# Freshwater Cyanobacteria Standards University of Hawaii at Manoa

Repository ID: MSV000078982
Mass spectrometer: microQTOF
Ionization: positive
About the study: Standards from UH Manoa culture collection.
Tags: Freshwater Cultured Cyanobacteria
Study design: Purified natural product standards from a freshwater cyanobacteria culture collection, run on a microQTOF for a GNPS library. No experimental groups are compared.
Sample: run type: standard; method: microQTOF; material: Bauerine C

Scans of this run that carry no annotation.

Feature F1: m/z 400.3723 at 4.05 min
{"MZ": [271.240, 372.347, 398.356, 400.371],
 "intensity": [1, 1, 12, 100]}

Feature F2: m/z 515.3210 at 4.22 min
{"MZ": [217.974, 311.136, 314.215, 327.190, 409.176, 466.046, 512.345, 513.318, 515.322],
 "intensity": [1, 1, 1, 1, 1, 1, 1, 2, 100]}

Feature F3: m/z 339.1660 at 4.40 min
{"MZ": [156.086, 169.077, 181.086, 182.094, 195.102, 220.116, 222.112, 232.112, 233.112, 244.114, 246.126, 247.127, 250.126, 259.136, 261.153, 273.145, 276.173, 286.166, 303.190, 312.164, 322.142, 339.162],
 "intensity": [9, 28, 14, 25, 11, 17, 9, 14, 12, 9, 12, 14, 11, 15, 17, 11, 13, 11, 19, 20, 14, 100]}

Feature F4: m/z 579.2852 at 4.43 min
{"MZ": [230.991, 249.010, 249.160, 270.248, 306.925, 341.057, 342.060, 353.269, 354.273, 355.272, 360.046, 395.285, 445.304, 462.283, 463.284, 481.306, 482.313, 558.701, 575.379, 576.401, 577.382, 579.289],
 "intensity": [6, 3, 2, 2, 2, 11, 2, 100, 15, 7, 2, 5, 4, 3, 2, 5, 3, 2, 3, 3, 9, 23]}

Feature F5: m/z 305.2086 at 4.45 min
{"MZ": [182.100, 194.099, 208.104, 218.103, 220.117, 231.104, 232.117, 234.113, 244.117, 247.136, 248.148, 258.132, 260.139, 262.161, 273.151, 274.169, 276.172, 278.186, 288.176, 289.176, 290.181, 305.205],
 "intensity": [7, 8, 14, 8, 13, 7, 8, 8, 10, 8, 8, 20, 10, 14, 14, 7, 7, 8, 31, 26, 9, 100]}

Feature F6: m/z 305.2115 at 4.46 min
{"MZ": [168.086, 169.082, 193.092, 196.115, 206.094, 208.100, 210.122, 220.121, 222.125, 232.120, 234.128, 235.145, 236.140, 249.129, 250.164, 258.131, 259.136, 262.165, 272.138, 275.166, 288.183, 289.173],
 "intensity": [39, 46, 28, 29, 31, 50, 49, 100, 39, 29, 35, 32, 35, 45, 33, 45, 29, 39, 39, 55, 92, 86]}

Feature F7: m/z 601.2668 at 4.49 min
{"MZ": [198.968, 228.979, 270.990, 271.993, 288.991, 318.251, 345.028, 598.089, 599.381, 601.266],
 "intensity": [1, 1, 8, 1, 1, 1, 1, 1, 1, 100]}

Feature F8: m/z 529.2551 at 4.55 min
{"MZ": [198.980, 216.983, 264.989, 301.210, 437.205, 438.209, 439.214, 455.215, 511.252, 513.245, 527.337, 529.254],
 "intensity": [17, 1, 1, 1, 100, 19, 2, 4, 1, 1, 2, 81]}

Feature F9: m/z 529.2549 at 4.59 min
{"MZ": [198.979, 216.988, 251.032, 301.215, 437.205, 438.209, 439.211, 455.219, 511.241, 527.385, 529.255],
 "intensity": [13, 3, 1, 1, 100, 23, 4, 2, 2, 3, 88]}

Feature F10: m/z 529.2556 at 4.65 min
{"MZ": [198.980, 216.991, 313.279, 437.205, 438.209, 439.213, 455.215, 511.245, 512.250, 529.256],
 "intensity": [14, 3, 2, 100, 22, 3, 1, 1, 1, 71]}

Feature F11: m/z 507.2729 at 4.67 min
{"MZ": [165.165, 177.000, 195.010, 196.017, 251.038, 266.194, 269.042, 270.926, 313.278, 314.284, 335.257, 353.268, 415.227, 416.225, 417.233, 431.059, 433.237, 434.240, 489.262, 490.270, 498.220, 507.274],
 "intensity": [1, 4, 2, 1, 2, 1, 10, 1, 43, 10, 2, 3, 12, 3, 2, 1, 4, 3, 7, 3, 1, 100]}

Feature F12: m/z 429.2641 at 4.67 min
{"MZ": [183.921, 205.034, 244.932, 257.243, 261.215, 273.039, 297.297, 301.140, 311.284, 318.137, 326.733, 339.317, 344.233, 350.327, 370.192, 410.156, 412.341, 413.247, 426.479, 427.287, 429.263],
 "intensity": [5, 9, 7, 9, 8, 4, 5, 24, 11, 7, 2, 10, 6, 6, 7, 12, 10, 5, 5, 7, 100]}

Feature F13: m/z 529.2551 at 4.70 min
{"MZ": [198.978, 437.205, 438.210, 439.220, 455.217, 511.240, 526.345, 526.848, 527.354, 529.256],
 "intensity": [15, 100, 19, 2, 1, 3, 5, 2, 3, 81]}

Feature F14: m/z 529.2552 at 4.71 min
{"MZ": [198.978, 216.994, 437.206, 438.210, 439.213, 455.218, 511.244, 526.352, 526.841, 527.340, 529.255],
 "intensity": [13, 1, 100, 18, 2, 2, 1, 2, 1, 1, 66]}

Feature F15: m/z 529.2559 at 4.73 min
{"MZ": [198.979, 216.990, 437.205, 438.209, 439.206, 455.213, 511.253, 529.256],
 "intensity": [12, 2, 100, 16, 3, 1, 2, 66]}

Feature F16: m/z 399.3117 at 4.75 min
{"MZ": [214.254, 222.125, 228.266, 248.285, 261.122, 271.283, 311.745, 317.194, 336.951, 352.167, 353.345, 371.345, 394.228, 396.345, 396.726, 397.145, 397.266, 399.313],
 "intensity": [1, 3, 2, 3, 5, 3, 2, 5, 1, 2, 4, 2, 1, 5, 1, 1, 1, 100]}

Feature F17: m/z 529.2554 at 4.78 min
{"MZ": [198.979, 216.991, 437.205, 438.207, 439.216, 455.216, 511.237, 529.257],
 "intensity": [12, 1, 100, 16, 3, 1, 2, 67]}

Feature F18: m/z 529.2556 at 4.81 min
{"MZ": [198.979, 199.983, 216.990, 251.035, 301.213, 437.206, 438.208, 439.209, 455.222, 511.244, 529.255],
 "intensity": [18, 2, 3, 1, 2, 100, 22, 3, 2, 2, 79]}

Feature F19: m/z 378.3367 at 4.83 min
{"MZ": [267.016, 297.308, 299.179, 309.185, 325.766, 339.161, 339.389, 375.299, 376.201, 378.337],
 "intensity": [5, 5, 4, 6, 2, 29, 2, 5, 7, 100]}

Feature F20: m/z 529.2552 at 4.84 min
{"MZ": [198.978, 216.986, 301.215, 313.284, 437.206, 438.211, 439.208, 444.395, 452.074, 455.216, 511.237, 527.372, 529.256],
 "intensity": [16, 2, 1, 1, 100, 27, 7, 1, 1, 2, 2, 2, 70]}

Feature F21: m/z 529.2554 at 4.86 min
{"MZ": [180.976, 198.978, 216.989, 313.278, 411.309, 436.966, 437.206, 438.208, 439.224, 455.217, 511.244, 529.256],
 "intensity": [1, 16, 3, 2, 2, 1, 100, 17, 3, 3, 2, 78]}

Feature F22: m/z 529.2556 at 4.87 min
{"MZ": [198.979, 216.989, 287.194, 313.282, 411.316, 437.206, 438.210, 439.216, 455.224, 511.248, 512.236, 526.318, 527.359, 529.256],
 "intensity": [20, 2, 2, 1, 2, 100, 24, 4, 2, 4, 1, 1, 1, 78]}

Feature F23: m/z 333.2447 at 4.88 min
{"MZ": [222.125, 240.267, 313.278, 319.161, 330.315, 333.247],
 "intensity": [10, 12, 10, 9, 10, 100]}

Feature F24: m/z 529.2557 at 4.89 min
{"MZ": [198.979, 216.988, 278.193, 411.301, 437.205, 438.208, 439.209, 455.212, 511.235, 527.386, 529.256],
 "intensity": [16, 1, 1, 1, 100, 20, 4, 2, 1, 1, 59]}

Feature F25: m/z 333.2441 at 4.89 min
{"MZ": [217.099, 231.038, 238.126, 319.150, 333.242],
 "intensity": [7, 22, 17, 11, 100]}

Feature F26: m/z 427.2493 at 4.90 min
{"MZ": [189.021, 261.164, 301.023, 301.143, 302.149, 302.734, 303.137, 315.123, 315.697, 316.140, 339.248, 342.155, 342.898, 345.222, 346.199, 359.224, 371.235, 400.123, 423.299, 425.291, 425.726, 427.251],
 "intensity": [5, 4, 3, 91, 18, 3, 5, 10, 3, 3, 3, 3, 2, 4, 3, 4, 2, 5, 7, 97, 2, 100]}

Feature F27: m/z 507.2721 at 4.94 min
{"MZ": [177.002, 195.005, 208.112, 239.239, 269.041, 313.280, 314.279, 317.137, 335.292, 371.665, 406.151, 415.219, 416.224, 427.258, 429.265, 433.233, 434.238, 489.259, 503.384, 504.339, 505.359, 507.276],
 "intensity": [5, 3, 4, 4, 4, 43, 14, 3, 3, 3, 3, 16, 7, 7, 6, 4, 3, 14, 3, 5, 5, 100]}

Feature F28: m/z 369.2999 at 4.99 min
{"MZ": [226.910, 273.187, 287.195, 342.119, 345.038, 352.310, 354.107, 366.399, 367.123, 367.413, 369.301],
 "intensity": [2, 1, 1, 2, 1, 3, 1, 4, 3, 1, 100]}

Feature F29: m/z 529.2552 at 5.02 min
{"MZ": [198.977, 199.964, 216.987, 301.233, 313.274, 314.328, 348.183, 349.051, 353.244, 425.137, 430.199, 437.205, 437.488, 438.205, 439.202, 448.287, 451.257, 455.212, 511.243, 526.376, 527.357, 529.257],
 "intensity": [12, 2, 3, 1, 1, 1, 1, 1, 1, 2, 1, 100, 2, 24, 2, 1, 1, 3, 2, 2, 2, 77]}

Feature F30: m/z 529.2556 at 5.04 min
{"MZ": [121.842, 140.187, 198.979, 216.992, 228.979, 267.121, 298.309, 331.138, 333.182, 362.857, 362.967, 432.436, 437.205, 438.211, 439.220, 455.223, 489.296, 499.658, 511.247, 526.345, 527.343, 529.255],
 "intensity": [2, 2, 14, 3, 2, 2, 2, 2, 2, 2, 2, 2, 100, 19, 5, 3, 2, 2, 4, 2, 2, 51]}

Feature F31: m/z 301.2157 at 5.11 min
{"MZ": [211.130, 230.061, 239.160, 247.141, 280.996],
 "intensity": [75, 100, 83, 96, 71]}

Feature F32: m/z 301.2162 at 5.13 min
{"MZ": [246.090, 272.145, 273.471, 301.214],
 "intensity": [31, 13, 38, 100]}

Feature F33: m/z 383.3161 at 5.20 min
{"MZ": [45.998, 55.007, 301.200, 302.208, 304.228, 313.222, 315.222, 343.146, 381.290, 381.391, 381.745, 383.316],
 "intensity": [1, 1, 3, 3, 5, 5, 3, 3, 4, 4, 2, 100]}

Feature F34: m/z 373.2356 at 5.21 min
{"MZ": [94.040, 301.216, 302.217, 305.932, 311.194, 370.443, 371.166, 371.297, 371.433, 373.236],
 "intensity": [1, 92, 16, 1, 1, 2, 1, 1, 2, 100]}

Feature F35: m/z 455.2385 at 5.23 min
{"MZ": [272.239, 289.089, 301.217, 302.215, 303.228, 327.268, 354.335, 357.161, 371.169, 371.274, 372.166, 373.049, 373.234, 374.235, 385.193, 432.317, 434.228, 437.315, 451.261, 452.309, 452.429, 453.307],
 "intensity": [6, 5, 33, 10, 7, 10, 4, 4, 8, 6, 5, 5, 100, 13, 6, 5, 5, 4, 5, 11, 5, 6]}

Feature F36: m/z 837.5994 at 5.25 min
{"MZ": [360.844, 452.386, 485.005, 517.251, 521.333, 617.535, 705.258, 723.379, 749.530, 766.547, 794.057, 794.542, 807.532, 815.176, 815.995, 817.526, 834.568, 835.025, 835.568, 835.905, 836.082, 837.602],
 "intensity": [3, 2, 2, 2, 2, 3, 2, 2, 6, 2, 4, 4, 3, 2, 2, 2, 3, 3, 6, 2, 2, 100]}

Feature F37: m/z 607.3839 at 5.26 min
{"MZ": [182.101, 194.101, 276.179, 278.198, 303.195, 305.202, 330.196, 334.124, 335.134, 336.129, 348.159, 381.304, 388.184, 447.253, 471.256, 472.258, 474.268, 590.418, 603.410, 605.428, 605.732, 607.383],
 "intensity": [2, 4, 2, 3, 3, 5, 2, 6, 15, 2, 2, 2, 2, 2, 52, 13, 2, 2, 2, 5, 2, 100]}

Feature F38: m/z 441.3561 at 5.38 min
{"MZ": [212.067, 246.040, 264.263, 265.041, 270.318, 286.213, 299.289, 332.345, 339.096, 340.212, 354.083, 369.211, 399.193, 402.268, 415.219, 418.291, 437.248, 438.251, 439.337, 439.489, 439.691, 441.358],
 "intensity": [2, 1, 1, 2, 2, 2, 1, 1, 1, 2, 2, 2, 2, 2, 2, 2, 2, 3, 12, 2, 2, 100]}

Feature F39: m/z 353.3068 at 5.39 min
{"MZ": [179.095, 264.160, 265.155, 283.180, 350.194, 351.282, 353.304],
 "intensity": [6, 4, 10, 10, 23, 5, 100]}

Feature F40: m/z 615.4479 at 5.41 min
{"MZ": [251.156, 269.972, 278.189, 291.174, 306.177, 311.295, 318.205, 326.249, 329.249, 331.172, 356.077, 465.385, 533.881, 556.969, 570.850, 609.702, 612.201, 612.416, 612.944, 613.203, 613.444, 615.448],
 "intensity": [1, 1, 1, 1, 1, 1, 1, 1, 1, 2, 1, 1, 1, 1, 1, 1, 1, 2, 1, 1, 2, 100]}

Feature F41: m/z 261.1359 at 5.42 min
{"MZ": [247.021, 261.135],
 "intensity": [24, 100]}

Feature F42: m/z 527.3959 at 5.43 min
{"MZ": [171.116, 189.004, 250.984, 254.979, 258.041, 261.143, 268.993, 278.214, 311.295, 325.030, 376.176, 383.057, 457.266, 474.936, 489.987, 493.776, 524.366, 524.567, 524.729, 524.861, 525.293, 527.398],
 "intensity": [1, 1, 1, 1, 1, 1, 1, 1, 1, 1, 1, 1, 1, 2, 1, 2, 3, 2, 1, 2, 4, 100]}

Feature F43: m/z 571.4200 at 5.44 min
{"MZ": [223.133, 261.195, 286.181, 288.168, 289.176, 291.163, 292.197, 300.250, 300.703, 304.940, 310.318, 311.307, 361.183, 367.144, 382.309, 416.337, 461.173, 523.241, 550.071, 568.415, 569.407, 571.416],
 "intensity": [2, 2, 3, 2, 2, 2, 3, 3, 4, 3, 2, 2, 3, 3, 3, 2, 3, 2, 2, 2, 13, 100]}

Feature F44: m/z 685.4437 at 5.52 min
{"MZ": [228.044, 278.188, 279.161, 287.163, 348.040, 355.140, 356.029, 380.342, 412.250, 423.325, 511.439, 517.932, 551.417, 570.409, 583.423, 592.589, 596.490, 601.404, 607.438, 682.706, 683.492, 685.443],
 "intensity": [3, 3, 3, 3, 4, 3, 6, 4, 3, 3, 3, 3, 3, 3, 3, 3, 4, 3, 4, 3, 10, 100]}

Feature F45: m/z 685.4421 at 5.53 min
{"MZ": [150.131, 169.096, 250.217, 261.143, 267.023, 270.979, 285.010, 297.083, 354.299, 359.028, 360.028, 371.108, 371.247, 372.107, 405.265, 431.178, 445.134, 491.060, 503.098, 583.469, 682.057, 685.442],
 "intensity": [4, 5, 5, 5, 4, 3, 8, 6, 5, 7, 7, 5, 4, 4, 4, 5, 4, 4, 3, 4, 4, 100]}

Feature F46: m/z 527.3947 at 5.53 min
{"MZ": [241.244, 274.157, 317.251, 325.881, 333.264, 349.194, 358.258, 414.311, 436.462, 476.090, 484.682, 492.262, 509.250, 523.314, 524.406, 524.817, 525.363, 525.781, 527.395],
 "intensity": [4, 5, 11, 3, 6, 5, 5, 6, 4, 5, 7, 5, 2, 4, 5, 5, 14, 2, 100]}

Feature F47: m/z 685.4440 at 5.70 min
{"MZ": [685.442],
 "intensity": [100]}

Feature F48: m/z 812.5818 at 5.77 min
{"MZ": [135.120, 143.085, 150.011, 150.065, 150.134, 151.137, 209.107, 241.155, 313.217, 331.184, 367.315, 539.300, 629.792, 690.859, 720.012, 751.497, 764.484, 765.506, 769.373, 796.610, 809.557, 812.594],
 "intensity": [3, 3, 3, 2, 100, 10, 2, 2, 2, 3, 2, 2, 2, 2, 2, 2, 2, 2, 2, 2, 2, 2]}

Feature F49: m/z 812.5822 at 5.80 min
{"MZ": [150.134, 151.135, 175.125, 211.844, 280.249, 311.295, 344.079, 349.218, 439.036, 490.241, 495.279, 557.541, 559.228, 603.470, 618.707, 647.447, 672.386, 698.503, 746.194, 780.891, 809.533, 810.760],
 "intensity": [100, 17, 4, 3, 3, 5, 4, 3, 3, 3, 3, 6, 5, 4, 3, 3, 3, 4, 4, 3, 3, 3]}

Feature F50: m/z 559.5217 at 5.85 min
{"MZ": [226.267, 253.119, 254.287, 268.305, 292.230, 302.208, 319.241, 335.840, 361.850, 423.259, 427.321, 464.518, 465.512, 495.102, 496.102, 519.253, 542.309, 555.550, 556.581, 557.443, 557.592, 559.521],
 "intensity": [2, 1, 2, 1, 1, 1, 1, 1, 1, 1, 1, 5, 4, 1, 1, 1, 1, 1, 12, 3, 7, 100]}

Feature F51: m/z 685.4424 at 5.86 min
{"MZ": [150.139, 203.058, 335.140, 355.200, 403.240, 404.034, 405.368, 417.339, 427.255, 440.199, 519.268, 549.996, 595.479, 603.391, 603.595, 631.393, 634.311, 640.975, 683.419, 683.478, 683.541, 685.443],
 "intensity": [2, 2, 2, 1, 2, 2, 2, 1, 1, 1, 1, 2, 2, 2, 2, 2, 1, 2, 5, 2, 3, 100]}

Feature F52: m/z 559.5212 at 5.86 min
{"MZ": [219.879, 254.295, 255.294, 269.135, 281.082, 282.312, 283.320, 301.079, 333.159, 443.173, 449.908, 450.354, 464.522, 465.536, 466.533, 467.119, 496.860, 520.576, 556.580, 557.446, 557.589, 559.519],
 "intensity": [1, 2, 2, 1, 2, 1, 1, 2, 1, 1, 1, 1, 11, 1, 1, 1, 1, 1, 13, 5, 7, 100]}

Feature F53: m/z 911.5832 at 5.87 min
{"MZ": [170.097, 182.097, 184.121, 194.104, 222.131, 236.150, 249.160, 278.196, 279.200, 305.207, 306.205, 330.199, 331.205, 471.257, 472.264, 607.382, 608.387, 609.394, 610.398, 634.389, 635.401, 911.584],
 "intensity": [3, 2, 3, 2, 4, 5, 2, 64, 11, 14, 6, 5, 2, 4, 3, 100, 56, 17, 3, 5, 2, 29]}

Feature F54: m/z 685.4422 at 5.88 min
{"MZ": [258.000, 262.143, 287.185, 354.904, 384.905, 403.227, 429.089, 440.199, 453.362, 485.314, 534.293, 561.235, 601.451, 605.429, 641.476, 664.459, 680.576, 682.450, 682.993, 683.446, 683.569, 685.444],
 "intensity": [2, 1, 2, 2, 1, 1, 2, 2, 2, 2, 1, 1, 1, 2, 1, 2, 1, 4, 2, 4, 2, 100]}

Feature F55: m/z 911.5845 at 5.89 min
{"MZ": [170.098, 184.115, 196.120, 208.120, 222.129, 236.146, 278.196, 279.199, 305.207, 306.212, 330.207, 471.257, 472.262, 473.262, 607.382, 608.385, 609.391, 610.396, 634.401, 635.393, 909.568, 911.587],
 "intensity": [3, 2, 2, 2, 3, 3, 41, 12, 13, 3, 5, 4, 2, 3, 100, 44, 9, 5, 4, 3, 2, 33]}

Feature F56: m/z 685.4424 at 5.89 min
{"MZ": [150.139, 208.029, 225.041, 276.187, 281.057, 297.090, 299.071, 302.053, 341.235, 354.227, 355.067, 356.081, 357.076, 371.100, 382.059, 395.203, 603.451, 622.073, 682.573, 682.968, 683.478, 685.442],
 "intensity": [1, 1, 2, 2, 4, 1, 2, 2, 2, 1, 2, 2, 2, 2, 2, 2, 2, 2, 2, 2, 3, 100]}

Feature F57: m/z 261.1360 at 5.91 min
{"MZ": [258.113, 259.118, 261.138],
 "intensity": [14, 11, 100]}

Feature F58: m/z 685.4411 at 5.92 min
{"MZ": [225.060, 299.074, 355.073, 356.077, 359.026, 371.149, 411.293, 429.300, 430.252, 444.314, 526.732, 551.028, 553.350, 559.500, 640.927, 641.944, 663.982, 671.361, 681.574, 682.515, 683.511, 685.439],
 "intensity": [1, 1, 2, 1, 1, 1, 1, 1, 1, 1, 1, 1, 1, 1, 1, 1, 2, 1, 1, 1, 3, 100]}

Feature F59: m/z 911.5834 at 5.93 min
{"MZ": [168.086, 184.117, 194.106, 196.118, 222.127, 236.150, 237.153, 278.196, 279.199, 305.206, 306.202, 330.197, 471.250, 472.254, 593.365, 607.383, 608.388, 609.390, 610.396, 634.390, 635.392, 911.581],
 "intensity": [2, 5, 2, 2, 4, 3, 2, 60, 13, 5, 2, 3, 5, 2, 2, 100, 52, 13, 2, 6, 3, 28]}

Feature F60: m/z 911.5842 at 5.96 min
{"MZ": [170.103, 184.116, 194.099, 207.111, 222.134, 236.151, 249.149, 278.196, 279.197, 305.201, 330.206, 459.247, 471.264, 472.256, 605.362, 607.384, 608.389, 609.392, 610.394, 634.397, 635.402, 911.586],
 "intensity": [3, 4, 3, 2, 3, 5, 3, 53, 9, 4, 3, 3, 4, 3, 2, 100, 50, 10, 3, 8, 2, 25]}
